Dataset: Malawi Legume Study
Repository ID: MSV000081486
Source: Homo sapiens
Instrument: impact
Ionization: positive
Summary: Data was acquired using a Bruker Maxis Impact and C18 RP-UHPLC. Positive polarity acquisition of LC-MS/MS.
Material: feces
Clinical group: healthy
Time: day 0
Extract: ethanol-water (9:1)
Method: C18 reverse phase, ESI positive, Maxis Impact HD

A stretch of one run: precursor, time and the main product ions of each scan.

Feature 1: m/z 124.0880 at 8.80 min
over 20%: 124.091. up to 5%: 115.966; 83.067; 80.054; 74.943.

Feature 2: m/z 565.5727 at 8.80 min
over 20%: 310.310; 283.284; 282.282; 281.290. 5 to 20%: 563.323; 562.419; 562.361; 521.110; 501.053; 458.953; 362.925; 352.807; 327.332; 311.311; 309.332; 302.823; 299.313; 294.862; 285.871; 284.813; 276.880; 255.056; 248.958; 236.145; 226.956; 158.964; 90.980; 82.947.

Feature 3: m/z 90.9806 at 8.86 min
over 20%: 88.008.

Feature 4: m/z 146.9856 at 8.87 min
over 20%: 146.982; 123.968. 5 to 20%: 133.964. up to 5%: 105.958.

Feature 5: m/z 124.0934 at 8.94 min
over 20%: 124.090. up to 5%: 121.970; 116.978; 115.970; 84.045; 83.066.

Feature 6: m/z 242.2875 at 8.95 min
over 20%: 238.883; 206.182; 184.882; 85.106; 78.080.

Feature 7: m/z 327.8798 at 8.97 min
over 20%: 162.906; 158.966; 90.981. 5 to 20%: 326.284; 304.149; 284.821; 284.795; 281.898; 264.902; 261.902; 260.981; 258.044; 233.111; 204.872; 194.878; 160.908; 118.968; 117.963; 116.971; 90.965. up to 5%: 230.868.

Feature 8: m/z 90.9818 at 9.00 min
over 20%: 89.006; 88.011; 84.001; 79.507.

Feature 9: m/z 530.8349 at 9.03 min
over 20%: 226.952; 190.902; 184.885; 90.982. 5 to 20%: 528.377; 494.017; 492.729; 418.801; 414.779; 346.783; 344.765; 327.004; 298.984; 283.016; 282.817; 224.893; 220.990; 208.914; 200.963; 191.916; 191.905; 185.899; 160.974; 158.966; 105.071. up to 5%: 327.824; 326.868; 192.897.

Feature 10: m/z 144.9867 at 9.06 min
over 20%: 144.985; 121.970. 5 to 20%: 131.966; 123.969.

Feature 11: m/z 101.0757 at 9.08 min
over 20%: 101.076. up to 5%: 94.948; 90.006.

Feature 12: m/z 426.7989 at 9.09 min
over 20%: 425.245; 190.908; 90.982. 5 to 20%: 425.012; 424.206; 423.984; 383.334; 356.715; 341.921; 310.843; 284.750; 261.002; 258.893; 253.096; 242.858; 242.287; 226.957; 188.913; 188.090; 185.897; 184.891; 165.094.
